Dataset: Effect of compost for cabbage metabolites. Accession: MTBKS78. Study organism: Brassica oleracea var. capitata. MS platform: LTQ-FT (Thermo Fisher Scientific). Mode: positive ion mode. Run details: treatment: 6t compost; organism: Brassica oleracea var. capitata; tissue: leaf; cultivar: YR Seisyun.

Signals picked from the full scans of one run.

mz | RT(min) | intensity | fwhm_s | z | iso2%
483.135 | 17.19 | 7.0e3 | 14 | - | -
498.169 | 17.23 | 3.8e4 | 8 | - | -
1185.277 | 17.23 | 3.8e4 | 8 | - | -
184.553 | 17.23 | 3.6e4 | 12 | - | -
184.556 | 17.23 | 3.2e4 | 10 | - | -
249.206 | 17.23 | 2.7e4 | 9 | - | -
233.048 | 17.23 | 2.7e4 | 11 | - | -
408.575 | 17.23 | 2.5e4 | 10 | - | -
914.104 | 17.23 | 2.5e4 | 12 | - | -
834.154 | 17.23 | 2.5e4 | 10 | - | -
555.053 | 17.23 | 2.4e4 | 18 | - | -
408.579 | 17.23 | 1.5e4 | 8 | - | -
957.108 | 17.23 | 1.4e4 | 12 | - | -
897.078 | 17.23 | 9.8e3 | 10 | - | -
184.552 | 17.23 | 8.9e3 | 10 | - | -
914.134 | 17.27 | 2.7e4 | 12 | - | -
233.044 | 17.27 | 1.5e4 | 14 | - | -
198.185 | 17.27 | 1.5e4 | 12 | - | -
931.127 | 17.27 | 1.4e4 | 14 | - | -
468.077 | 17.27 | 7.6e3 | 20 | - | -
544.014 | 17.30 | 3.3e4 | 18 | - | -
1034.445 | 17.30 | 2.9e4 | 18 | 2 | -
948.209 | 17.30 | 1.9e4 | 11 | - | -
1074.369 | 17.30 | 1.7e4 | 19 | 1 | -
483.128 | 17.30 | 1.2e4 | 16 | - | -
471.049 | 17.30 | 7.8e3 | 8 | - | -
381.035 | 17.33 | 2.5e4 | 38 | - | -
309.997 | 17.40 | 1.2e4 | 31 | - | -
811.903 | 17.48 | 9.3e3 | 13 | - | -
195.088 | 17.48 | 7.6e3 | 67 | - | -
188.019 | 17.52 | 1.6e4 | 33 | - | -
188.021 | 17.52 | 7.0e3 | 32 | - | -
324.207 | 17.59 | 1.0e4 | 13 | - | -
495.114 | 17.62 | 1.2e4 | 17 | - | -
304.645 | 17.62 | 8.0e3 | 24 | - | -
559.363 | 17.62 | 7.8e3 | 45 | - | -
609.235 | 17.62 | 6.8e3 | 24 | - | -
381.035 | 17.67 | 2.3e4 | 29 | - | -
117.590 | 17.67 | 8.8e3 | 24 | - | -
493.116 | 17.70 | 1.0e4 | 19 | - | -
